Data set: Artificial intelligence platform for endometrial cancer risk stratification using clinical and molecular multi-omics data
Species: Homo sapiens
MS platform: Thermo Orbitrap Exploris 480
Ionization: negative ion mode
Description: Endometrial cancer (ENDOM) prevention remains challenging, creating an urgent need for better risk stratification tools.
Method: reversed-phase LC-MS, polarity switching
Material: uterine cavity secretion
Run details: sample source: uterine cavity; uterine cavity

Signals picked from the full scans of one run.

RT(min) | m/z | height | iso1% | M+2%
9.96 | 591.390 | 2.9e6 | 38 | -
9.96 | 519.405 | 1.1e6 | 37 | -
9.96 | 493.389 | 7.4e5 | - | -
9.96 | 918.551 | 6.0e5 | 68 | -
9.96 | 804.574 | 5.1e5 | - | -
9.96 | 551.467 | 4.7e5 | - | -
9.97 | 795.549 | 2.2e6 | 58 | 22
9.97 | 794.542 | 1.7e6 | - | -
9.97 | 561.379 | 1.2e6 | 40 | -
9.97 | 411.384 | 8.2e5 | - | -
9.97 | 323.295 | 6.3e5 | - | -
9.98 | 397.332 | 1.0e6 | 36 | -
9.98 | 325.275 | 9.4e5 | - | -
9.98 | 339.326 | 5.8e5 | - | -
9.98 | 792.575 | 4.6e5 | 71 | -
9.98 | 79.957 | 4.4e5 | - | -
9.99 | 605.406 | 2.4e6 | 36 | 13
9.99 | 776.560 | 9.0e5 | 56 | -
9.99 | 571.351 | 4.5e5 | - | -
9.99 | 405.268 | 4.0e5 | - | -
10.00 | 223.028 | 6.7e5 | - | -
10.00 | 546.393 | 5.5e5 | 43 | -
10.01 | 381.374 | 1.7e6 | 26 | -
10.01 | 718.538 | 4.8e5 | 36 | -
10.02 | 403.262 | 2.2e6 | 24 | -
10.02 | 444.315 | 6.4e5 | - | -
10.02 | 425.363 | 5.3e5 | - | -
10.02 | 944.568 | 5.1e5 | - | -
10.02 | 775.543 | 4.2e5 | - | -
10.04 | 844.606 | 3.5e6 | 49 | 15
10.04 | 435.288 | 2.8e6 | 25 | -
10.04 | 770.570 | 2.6e6 | 53 | -
10.04 | 418.299 | 1.0e6 | 24 | -
10.04 | 768.557 | 8.4e5 | 48 | -
10.04 | 620.453 | 6.4e5 | - | -
10.04 | 734.509 | 5.0e5 | 42 | -
10.04 | 607.385 | 4.4e5 | - | -
10.05 | 626.547 | 2.0e6 | 49 | -
10.05 | 865.536 | 4.0e5 | - | -
10.06 | 773.533 | 1.9e6 | 51 | -
10.06 | 199.170 | 9.4e5 | - | -
10.06 | 567.463 | 8.3e5 | 34 | -
10.06 | 594.482 | 5.2e5 | - | -
10.06 | 839.483 | 5.1e5 | 63 | -
10.06 | 760.492 | 3.8e5 | 48 | -
10.07 | 445.369 | 2.3e6 | 40 | -
10.07 | 820.559 | 1.3e6 | - | -
10.07 | 911.565 | 1.2e6 | 62 | -
10.07 | 776.521 | 8.9e5 | 47 | -
10.08 | 96.960 | 3.4e6 | - | -
10.08 | 786.506 | 1.6e6 | 62 | 30
10.08 | 891.550 | 1.2e6 | 50 | 19
10.08 | 411.348 | 4.4e5 | - | -
10.08 | 481.299 | 4.3e5 | - | -
10.09 | 113.926 | 3.1e6 | - | -
10.09 | 171.139 | 5.4e5 | - | -
10.09 | 552.330 | 3.7e5 | - | -
10.10 | 98.395 | 1.5e6 | - | -
10.10 | 747.495 | 1.2e6 | - | -
10.10 | 491.320 | 8.6e5 | 35 | -
10.11 | 405.278 | 5.2e5 | - | -
10.12 | 437.304 | 1.2e6 | 29 | -
10.12 | 697.481 | 5.0e5 | - | -
10.12 | 416.761 | 4.2e5 | 55 | -
10.12 | 92.838 | 3.8e5 | - | -
10.13 | 158.967 | 4.5e5 | - | -
10.13 | 654.578 | 4.1e5 | - | -
10.15 | 102.932 | 3.0e6 | - | -
10.15 | 96.168 | 3.7e5 | - | -
10.16 | 750.507 | 2.5e6 | 45 | 12
10.16 | 505.335 | 2.0e6 | 34 | -
10.16 | 381.373 | 1.5e6 | 29 | -
10.16 | 160.979 | 8.3e5 | - | -
10.16 | 531.441 | 5.4e5 | - | -
10.16 | 158.984 | 5.2e5 | - | -
10.16 | 815.485 | 4.0e5 | - | -
10.16 | 158.982 | 4.0e5 | - | -
10.17 | 381.337 | 3.7e6 | 28 | -
10.17 | 495.315 | 2.5e6 | 30 | -
10.17 | 98.507 | 2.0e6 | - | -
10.17 | 117.919 | 1.6e6 | - | -
10.17 | 92.726 | 7.9e5 | - | -
10.17 | 98.618 | 4.8e5 | - | -
10.18 | 98.395 | 4.0e6 | - | -
10.18 | 102.932 | 3.5e6 | - | -
10.18 | 873.596 | 2.3e6 | 54 | 18
10.18 | 748.498 | 5.9e5 | 40 | -
10.18 | 796.587 | 4.0e5 | 55 | -
10.19 | 96.960 | 3.0e6 | - | -
10.19 | 841.538 | 9.7e5 | - | -
10.19 | 985.473 | 7.0e5 | 57 | -
10.19 | 439.379 | 4.8e5 | 35 | -
10.19 | 868.512 | 4.0e5 | - | -
10.20 | 115.077 | 2.6e6 | - | -
10.20 | 389.342 | 1.1e6 | 26 | -
10.20 | 815.520 | 8.5e5 | 56 | -
10.20 | 917.539 | 4.2e5 | - | -
10.21 | 762.507 | 3.2e6 | 47 | -
10.22 | 113.926 | 2.7e6 | - | -
10.22 | 355.322 | 7.7e5 | - | -
